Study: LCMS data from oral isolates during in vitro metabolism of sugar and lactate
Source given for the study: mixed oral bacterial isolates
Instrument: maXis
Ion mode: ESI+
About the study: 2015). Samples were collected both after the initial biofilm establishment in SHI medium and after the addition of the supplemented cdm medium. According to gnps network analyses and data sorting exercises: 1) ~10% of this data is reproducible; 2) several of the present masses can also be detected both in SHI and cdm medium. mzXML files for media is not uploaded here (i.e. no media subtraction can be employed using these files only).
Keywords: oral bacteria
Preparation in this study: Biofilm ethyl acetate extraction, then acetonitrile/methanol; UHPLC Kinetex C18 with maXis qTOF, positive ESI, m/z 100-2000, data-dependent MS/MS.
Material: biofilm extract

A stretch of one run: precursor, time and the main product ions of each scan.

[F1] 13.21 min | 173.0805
data <- data.frame(peak_mz = c(106.067, 126.970, 132.075, 135.102, 157.064, 159.099, 160.071, 173.078),
  intensity = c(8, 5, 6, 8, 3, 8, 7, 100))

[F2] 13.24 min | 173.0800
data <- data.frame(peak_mz = c(120.078, 126.967, 135.106, 145.107, 173.080),
  intensity = c(7, 8, 7, 12, 100))

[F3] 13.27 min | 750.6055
data <- data.frame(peak_mz = c(150.130, 189.015, 301.140, 302.146, 360.321, 413.266, 414.268, 415.276, 685.440, 748.608),
  intensity = c(5, 4, 14, 5, 4, 100, 18, 7, 4, 4))

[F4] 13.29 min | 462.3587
data <- data.frame(peak_mz = c(116.056, 166.081, 226.946, 258.925, 319.258, 327.026, 398.381, 420.980, 459.318, 462.354),
  intensity = c(2, 4, 4, 2, 3, 3, 2, 3, 5, 100))

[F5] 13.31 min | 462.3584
data <- data.frame(peak_mz = c(150.129, 204.088, 225.036, 258.012, 270.974, 393.300, 459.517, 460.290, 460.323, 462.356),
  intensity = c(28, 15, 12, 13, 12, 13, 12, 13, 13, 100))

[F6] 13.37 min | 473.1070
data <- data.frame(peak_mz = c(116.053, 135.002, 172.115, 200.950, 226.953, 270.980, 271.969, 471.102, 471.321, 473.101),
  intensity = c(45, 14, 42, 17, 13, 24, 10, 100, 12, 57))

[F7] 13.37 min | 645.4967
data <- data.frame(peak_mz = c(150.127, 200.951, 205.190, 234.956, 375.995, 605.460, 643.429, 643.515, 643.574, 645.490),
  intensity = c(11, 5, 5, 5, 5, 5, 7, 5, 6, 100))

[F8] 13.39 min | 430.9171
data <- data.frame(peak_mz = c(120.082, 123.106, 128.143, 158.964, 172.117, 226.951, 256.059, 396.149, 428.299, 429.320),
  intensity = c(13, 12, 19, 16, 22, 100, 12, 20, 12, 16))

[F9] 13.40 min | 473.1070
data <- data.frame(peak_mz = c(116.053, 172.116, 173.118, 200.951, 270.977, 430.130, 459.348, 471.105, 471.326, 473.102),
  intensity = c(28, 31, 18, 20, 11, 10, 11, 71, 15, 100))

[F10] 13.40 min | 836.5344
data <- data.frame(peak_mz = c(146.987, 173.079, 174.082, 175.084, 175.123, 184.074, 471.106, 494.560, 566.895, 652.599),
  intensity = c(5, 100, 17, 5, 5, 7, 4, 5, 4, 4))

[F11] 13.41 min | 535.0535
data <- data.frame(peak_mz = c(116.054, 133.090, 172.116, 282.277, 288.030, 300.294, 326.943, 471.106, 472.110, 473.102),
  intensity = c(13, 10, 64, 19, 11, 19, 9, 100, 48, 85))

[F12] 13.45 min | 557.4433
data <- data.frame(peak_mz = c(149.138, 150.126, 174.961, 366.074, 416.074, 443.219, 513.440, 553.680, 554.496, 557.438),
  intensity = c(9, 8, 9, 8, 8, 8, 8, 8, 8, 100))
